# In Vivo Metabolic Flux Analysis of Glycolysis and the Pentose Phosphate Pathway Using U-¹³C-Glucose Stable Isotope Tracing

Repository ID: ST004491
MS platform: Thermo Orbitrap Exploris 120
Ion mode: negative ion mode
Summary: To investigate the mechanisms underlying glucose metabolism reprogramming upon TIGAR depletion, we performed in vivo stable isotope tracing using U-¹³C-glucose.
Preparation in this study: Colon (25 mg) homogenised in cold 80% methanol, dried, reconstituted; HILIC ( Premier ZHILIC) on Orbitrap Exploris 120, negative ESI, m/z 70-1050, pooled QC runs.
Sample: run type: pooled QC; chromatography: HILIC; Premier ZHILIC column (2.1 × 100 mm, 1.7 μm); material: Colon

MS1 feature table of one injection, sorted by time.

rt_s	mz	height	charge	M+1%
304	194.9968	1.4e5	-	-
304	231.0986	9.2e4	-	-
304	281.0448	7.6e4	-	-
304	211.0012	6.1e4	-	-
304	226.0833	3.1e4	-	-
304	376.1014	2.7e4	-	-
305	335.0646	1.1e5	-	-
305	174.0230	3.8e4	-	-
305	236.0773	3.1e4	-	-
305	246.9918	6.6e4	-	-
305	283.1188	2.8e4	-	-
305	254.1395	2.8e4	-	-
306	368.0378	6.9e4	-	-
306	260.9708	4.6e4	-	-
306	195.9058	2.1e5	-	-
306	245.9709	2.0e5	-	-
306	176.8952	8.9e4	-	-
306	272.8832	8.6e4	-	-
306	236.9530	7.0e4	-	-
306	294.9938	3.8e4	-	-
306	184.9548	3.4e4	-	-
306	354.0502	5.4e4	-	-
306	170.0570	2.9e4	-	-
306	293.1358	2.8e4	-	-
307	304.0786	2.6e5	1	15
307	364.0813	5.5e4	-	-
307	273.1207	4.5e4	-	-
307	270.0029	3.3e4	-	-
307	289.1404	2.7e4	-	-
307	270.8773	2.4e5	-	-
307	335.0749	1.7e5	-	-
307	222.0077	6.9e4	-	-
307	286.8933	6.4e4	-	-
307	324.0943	3.0e4	-	-
308	232.0826	1.7e5	1	9
308	344.9683	1.4e5	1	14
308	306.9807	9.0e4	-	-
308	244.9598	9.0e4	-	-
308	212.9335	7.6e4	-	-
308	256.8615	4.9e4	-	-
308	330.9893	4.5e4	-	-
308	326.9583	4.4e4	-	-
308	364.8587	3.8e4	-	-
308	168.0067	3.2e4	-	-
308	260.9336	2.8e4	-	-
308	211.9104	3.0e5	1	17
308	382.8695	2.4e5	1	18
308	180.8998	1.5e5	-	-
308	284.9405	8.6e4	-	-
308	172.9410	7.6e4	-	-
308	393.0177	7.6e4	-	-
308	222.9778	7.2e4	-	-
308	260.9656	7.1e4	-	-
308	158.9254	6.4e4	-	-
308	358.9159	5.9e4	-	-
308	300.9786	3.3e4	-	-
309	194.9003	2.6e5	-	-
309	176.8898	2.3e5	-	-
309	265.9330	1.8e5	-	-
309	198.8932	1.5e5	-	-
309	180.8826	1.4e5	-	-
309	208.9159	1.3e5	-	-
309	250.9181	1.3e5	-	-
309	379.1354	1.2e5	-	-
309	266.9307	1.2e5	-	-
309	368.9993	1.1e5	-	-
309	283.9437	1.1e5	1	32
309	161.0217	9.6e4	-	-
309	160.0376	9.0e4	-	-
309	212.9087	8.0e4	-	-
309	305.0988	4.9e4	-	-
309	328.8953	4.3e4	-	-
309	198.9916	3.3e4	-	-
309	212.9989	3.2e4	-	-
309	271.8770	3.2e4	-	-
309	366.9475	2.9e4	-	-
309	306.0287	1.0e5	-	-
309	295.0935	6.8e4	-	-
309	330.0766	6.5e4	-	-
309	381.9634	6.3e4	-	-
309	154.9986	4.9e4	-	-
309	287.9867	3.8e4	-	-
310	204.0512	2.2e5	-	-
310	265.1479	2.1e5	-	-
310	280.0209	2.0e5	-	-
310	362.0410	1.4e5	-	-
310	331.0443	1.4e5	-	-
310	248.9295	1.4e5	-	-
310	299.0356	1.2e5	-	-
310	217.0829	1.0e5	-	-
310	170.9519	9.5e4	-	-
310	238.0395	9.0e4	-	-
310	172.0615	7.1e4	-	-
310	196.0614	5.3e4	-	-
310	156.9363	4.3e4	-	-
310	331.0556	3.0e5	-	-
310	184.9704	2.5e5	-	-
310	215.9604	2.1e5	-	-
310	337.0632	1.8e5	-	-
310	166.9599	1.6e5	-	-
310	181.9761	1.5e5	-	-
310	349.0186	1.2e5	-	-
310	353.0366	8.3e4	-	-
310	309.0395	7.6e4	-	-
310	185.9691	6.4e4	-	-
311	280.1042	1.2e5	-	-
311	266.0889	7.2e4	-	-
311	333.0054	2.2e5	-	-
311	298.1295	1.5e5	-	-
311	273.3021	1.5e5	-	-
311	365.0188	9.6e4	-	-
311	272.7712	9.5e4	-	-
311	267.9690	6.5e4	-	-
311	209.0304	5.0e4	-	-
311	336.9425	1.6e5	-	-
311	195.0331	1.0e5	-	-
311	273.9697	7.8e4	-	-
312	196.0364	1.0e5	-	-
312	278.0340	1.9e5	-	-
312	198.9917	8.0e4	-	-
313	296.0083	2.0e5	-	-
313	187.0725	8.8e4	-	-
313	343.0190	7.4e4	-	-
313	326.9065	5.9e4	-	-
313	175.0248	1.9e5	-	-
313	321.9848	1.6e5	-	-
313	269.0881	1.6e5	-	-
313	228.9446	1.4e5	-	-
313	322.9824	1.3e5	1	13
313	169.9551	1.2e5	-	-
313	351.0568	1.2e5	-	-
313	366.8649	9.4e4	-	-
313	330.9874	6.4e4	-	-
313	332.8500	5.9e4	-	-
313	317.0399	5.5e4	-	-
313	336.0009	4.7e4	-	-
313	154.9441	3.6e4	-	-
313	324.0865	3.2e4	-	-
314	323.0474	1.1e5	-	-
314	325.0059	8.5e4	-	-
314	249.9663	8.5e4	-	-
314	294.9931	7.8e4	-	-
314	321.1303	7.4e4	-	-
314	361.0012	7.2e4	-	-
314	325.9907	6.9e4	-	-
314	344.9645	6.9e4	-	-
314	218.9422	6.4e4	-	-
314	343.9666	6.4e4	-	-
314	212.9497	5.8e4	-	-
314	197.0399	5.8e4	-	-
314	170.9391	4.7e4	-	-
314	178.8441	4.7e4	-	-
314	356.9848	4.5e4	-	-
314	292.9605	4.2e4	-	-
314	232.9551	3.8e4	-	-
314	283.1300	3.3e4	-	-
314	177.0339	3.1e4	-	-
314	260.1363	2.9e4	-	-
314	245.0778	2.9e4	-	-
314	266.9090	2.9e4	-	-
314	359.9409	2.7e4	-	-
314	309.0314	2.1e5	1	10
314	342.9691	1.8e5	-	-
314	331.0135	1.7e5	1	9
314	265.0830	1.6e5	-	-
314	346.9873	1.6e5	1	10
314	273.8830	9.9e4	-	-
314	362.9614	6.4e4	-	-
314	358.9431	6.3e4	-	-
314	324.9959	5.2e4	-	-
314	350.8606	5.1e4	1	28
314	339.0226	4.6e4	-	-
314	274.8800	4.3e4	-	-
314	314.9302	4.0e4	-	-
314	348.1410	3.6e4	-	-
314	390.9809	3.5e4	-	-
314	284.0388	3.4e4	-	-
314	184.9548	3.3e4	-	-
315	247.9710	2.1e5	-	-
315	272.0541	1.7e5	-	-
315	171.0064	8.3e4	-	-
315	345.0289	5.5e4	-	-
315	180.8421	5.3e4	-	-
315	266.0048	4.2e4	-	-
315	196.0544	3.9e4	-	-
315	374.0296	3.6e4	-	-
315	314.9653	2.7e4	-	-
315	344.0324	1.2e5	-	-
315	229.9983	9.6e4	-	-
315	247.0935	9.2e4	-	-
315	236.9878	7.6e4	-	-
315	296.0864	7.0e4	-	-
315	275.0885	6.5e4	-	-
315	304.9792	6.0e4	-	-
315	312.9422	4.8e4	-	-
315	256.0939	4.6e4	-	-
315	213.0170	4.1e4	-	-
315	196.9102	3.5e4	-	-
315	385.0067	3.5e4	-	-
315	214.0207	3.0e4	-	-
315	185.0569	2.7e4	-	-
316	231.0986	2.0e5	1	9
316	154.0121	1.7e5	1	6
316	196.9034	1.4e5	-	-
316	236.0153	1.3e5	-	-
316	251.9891	9.5e4	-	-
316	348.0544	5.4e4	-	-
316	180.0594	3.5e4	-	-
316	250.0309	3.1e4	-	-
316	169.9862	3.0e4	-	-
316	239.0673	3.0e4	-	-
316	236.9528	1.3e5	-	-
316	257.0779	9.5e4	-	-
316	246.0053	7.0e4	-	-
316	341.1089	5.9e4	-	-
316	253.1445	5.8e4	-	-
316	284.9197	3.2e4	-	-
317	156.0667	2.2e5	-	-
317	316.1151	1.8e5	1	13
317	176.8952	1.8e5	-	-
317	192.9113	1.3e5	-	-
317	299.9817	4.8e4	-	-
317	183.0411	2.8e4	-	-
317	351.1196	1.6e5	1	19
317	302.0992	6.1e4	-	-
318	377.1136	2.6e5	1	10
318	211.0013	1.0e5	-	-
318	382.9957	6.4e4	-	-
318	280.0226	6.3e4	-	-
318	285.9870	5.9e4	-	-
318	225.9811	5.7e4	-	-
318	357.1036	5.7e4	-	-
318	343.0764	3.2e4	-	-
318	210.9341	3.0e4	-	-
318	253.0499	2.6e5	1	7
318	360.9842	2.2e5	1	11
318	380.9873	5.0e4	1	20
318	302.0046	4.4e4	-	-
318	269.9709	3.6e4	-	-
318	231.9921	3.4e4	-	-
318	333.0591	1.0e5	-	-
319	275.0317	4.4e4	-	-
319	260.0887	2.7e4	-	-
319	271.9716	9.2e4	-	-
319	276.9901	6.2e4	-	-
319	326.0971	6.0e4	-	-
319	161.9136	3.4e4	-	-
320	371.0706	2.4e5	1	11
320	329.0603	2.0e5	1	15
320	196.0228	1.1e5	-	-
320	211.9656	1.0e5	-	-
320	175.0383	9.6e4	-	-
320	278.0257	9.4e4	-	-
320	293.9998	7.0e4	-	-
320	167.9760	5.9e4	-	-
320	351.0420	4.8e4	-	-
320	255.9554	4.3e4	-	-
320	272.0088	4.2e4	-	-
320	393.0527	4.2e4	-	-
320	373.0240	3.3e4	-	-
320	388.9977	3.3e4	-	-
320	387.0441	3.1e4	-	-
320	215.0673	2.7e4	-	-
320	357.0913	3.3e4	-	-
320	379.0735	3.2e4	-	-
320	321.0874	3.0e4	-	-
321	259.0190	6.1e4	-	-
321	258.0295	4.6e4	-	-
321	174.9925	4.2e4	-	-
321	375.0185	3.8e4	-	-
321	198.0174	1.2e5	-	-
321	197.9863	1.0e5	-	-
321	264.0465	8.1e4	-	-
321	315.0809	6.7e4	-	-
321	179.9758	6.1e4	-	-
321	280.0205	5.8e4	-	-
321	240.8709	5.3e4	-	-
321	259.9865	4.9e4	-	-
321	241.9761	4.6e4	-	-
321	365.0941	3.3e4	-	-
321	359.0442	3.0e4	-	-
321	343.1121	2.7e4	-	-
322	154.9474	2.2e5	-	-
322	192.9113	1.6e5	-	-
322	376.1011	5.9e4	-	-
322	270.0028	4.6e4	-	-
322	242.0790	3.8e4	-	-
322	178.9837	3.1e4	-	-
322	274.8800	3.0e4	-	-
322	189.0769	3.0e4	-	-
322	196.9033	1.5e5	-	-
322	154.0622	1.4e5	1	7
322	201.0255	1.4e5	-	-
322	172.9580	1.4e5	-	-
322	166.9837	9.2e4	-	-
322	196.9942	8.8e4	-	-
322	234.9757	7.4e4	-	-
322	178.0721	6.9e4	-	-
322	273.8830	6.7e4	-	-
322	232.9247	4.4e4	-	-
322	238.8701	3.8e4	-	-
322	341.1088	3.8e4	-	-
322	314.0647	3.6e4	-	-
322	177.9030	3.6e4	-	-
322	299.0062	3.5e4	-	-
322	269.1395	3.3e4	-	-
322	237.8711	3.3e4	-	-
322	234.8721	3.1e4	-	-
322	284.9195	3.0e4	-	-
322	366.0140	2.8e4	-	-
322	226.9964	2.7e4	-	-
323	161.0455	1.7e5	-	-
323	166.9962	1.2e5	-	-
323	333.0592	1.2e5	-	-
323	248.9992	4.2e4	-	-
323	300.0838	4.0e4	-	-
323	300.0338	3.7e4	-	-
323	227.9368	1.1e5	-	-
323	368.8815	1.0e5	-	-
323	182.9391	7.2e4	-	-
323	365.8819	6.5e4	-	-
323	201.9490	5.8e4	-	-
323	362.8830	5.0e4	-	-
323	370.8836	4.4e4	-	-
323	344.9759	4.2e4	-	-
323	182.9699	4.1e4	-	-
323	313.0169	3.8e4	-	-
323	367.8820	3.7e4	-	-
323	198.9549	3.7e4	-	-
323	304.0610	3.4e4	-	-
323	290.0994	2.8e4	-	-
324	156.9598	2.7e5	-	-
324	226.9289	1.4e5	-	-
324	244.9394	1.3e5	-	-
324	339.0099	1.0e5	-	-
324	274.9914	9.1e4	-	-
324	294.9933	8.0e4	-	-
324	326.9610	7.7e4	-	-
324	326.0258	5.8e4	-	-
324	154.9441	5.6e4	-	-
324	290.9652	4.9e4	-	-
324	255.9839	4.7e4	-	-
324	288.8880	4.5e4	-	-
324	372.9686	4.2e4	-	-
324	396.1146	4.0e4	-	-
324	286.0678	3.6e4	-	-
324	380.9758	2.4e5	-	-
324	248.9834	1.2e5	-	-
324	304.1149	1.2e5	1	13
324	272.9546	1.1e5	-	-
324	317.0277	1.1e5	-	-
324	381.0438	1.0e5	-	-
324	217.0161	1.0e5	-	-
324	386.9810	9.6e4	-	-
324	253.0095	9.3e4	-	-
324	340.9740	5.7e4	-	-
324	230.9731	5.1e4	-	-
324	216.0195	3.3e4	-	-
325	209.0303	1.9e5	-	-
325	194.9003	1.7e5	-	-
325	152.9958	1.4e5	-	-
325	312.8877	1.3e5	1	19
325	161.0218	1.2e5	-	-
325	390.0359	1.1e5	-	-
325	371.0188	1.1e5	1	16
325	160.0377	1.1e5	-	-
325	222.9105	1.1e5	-	-
325	252.9209	9.9e4	-	-
325	198.8932	9.8e4	-	-
325	346.9140	9.7e4	-	-
325	186.0408	6.0e4	-	-
325	330.8985	5.3e4	-	-
325	163.0250	4.6e4	-	-
325	184.9855	4.5e4	-	-
325	389.0295	4.5e4	-	-
325	157.0395	3.6e4	-	-
325	236.9258	3.1e4	-	-
325	202.0788	2.9e5	1	9
325	203.0868	2.1e5	-	-
325	298.0237	1.6e5	-	-
325	374.0855	1.3e5	-	-
325	253.0499	1.2e5	-	-
325	311.0146	9.1e4	-	-
325	180.8829	7.5e4	-	-
325	168.9813	7.0e4	-	-
325	235.9106	6.0e4	-	-
325	232.9161	3.6e4	-	-
325	231.0001	2.9e4	-	-
326	176.8898	1.3e5	-	-
326	216.9846	1.2e5	-	-
326	300.0394	3.2e4	-	-
326	399.0098	2.0e5	-	-
326	210.0077	1.8e5	-	-
326	301.0329	8.2e4	-	-
326	198.9339	6.6e4	-	-
326	382.9607	5.9e4	-	-
326	202.0727	5.6e4	-	-
326	292.9287	5.5e4	-	-
326	217.9446	3.7e4	-	-
326	364.9499	2.9e5	1	10
